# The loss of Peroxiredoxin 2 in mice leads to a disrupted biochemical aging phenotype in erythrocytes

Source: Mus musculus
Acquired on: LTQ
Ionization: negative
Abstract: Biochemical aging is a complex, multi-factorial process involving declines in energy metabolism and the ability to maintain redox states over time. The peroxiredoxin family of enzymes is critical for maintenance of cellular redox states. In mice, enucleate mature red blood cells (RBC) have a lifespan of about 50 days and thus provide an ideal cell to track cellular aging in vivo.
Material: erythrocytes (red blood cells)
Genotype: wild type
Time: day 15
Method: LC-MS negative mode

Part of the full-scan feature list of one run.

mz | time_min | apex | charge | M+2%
176.2 | 5.29 | 1.2e4 | - | -
606.4 | 5.29 | 1.2e4 | - | -
499.0 | 5.29 | 1.1e4 | - | -
876.7 | 5.29 | 8.5e3 | - | -
609.2 | 5.29 | 8.5e3 | - | -
822.4 | 5.29 | 8.0e3 | - | -
515.6 | 5.29 | 7.7e3 | - | -
494.8 | 5.29 | 7.7e3 | - | -
236.2 | 5.29 | 7.6e3 | - | -
704.3 | 5.29 | 7.4e3 | - | -
545.1 | 5.29 | 7.2e3 | - | -
306.2 | 5.29 | 7.0e3 | - | -
432.4 | 5.29 | 6.9e3 | - | -
125.2 | 5.29 | 6.5e3 | - | -
563.5 | 5.29 | 6.0e3 | - | -
645.0 | 5.29 | 6.0e3 | - | -
365.4 | 5.29 | 6.0e3 | - | -
220.2 | 5.29 | 5.1e3 | - | -
470.0 | 5.29 | 4.9e3 | - | -
536.7 | 5.29 | 4.5e3 | - | -
702.9 | 5.29 | 3.4e3 | - | -
549.4 | 5.30 | 1.2e4 | - | -
544.5 | 5.30 | 1.2e4 | - | -
324.8 | 5.30 | 1.1e4 | - | -
280.3 | 5.30 | 1.1e4 | - | -
532.2 | 5.30 | 1.1e4 | - | -
378.0 | 5.30 | 1.1e4 | - | -
762.5 | 5.30 | 1.0e4 | - | -
630.3 | 5.30 | 9.0e3 | - | -
723.0 | 5.30 | 8.9e3 | - | -
197.2 | 5.30 | 7.8e3 | - | -
591.0 | 5.30 | 7.3e3 | - | -
779.9 | 5.30 | 7.1e3 | - | -
555.2 | 5.30 | 6.9e3 | - | -
524.4 | 5.30 | 6.8e3 | - | -
766.4 | 5.30 | 6.5e3 | - | -
521.6 | 5.30 | 6.3e3 | - | -
541.2 | 5.30 | 6.3e3 | - | -
230.2 | 5.30 | 6.3e3 | - | -
102.2 | 5.30 | 6.0e3 | - | -
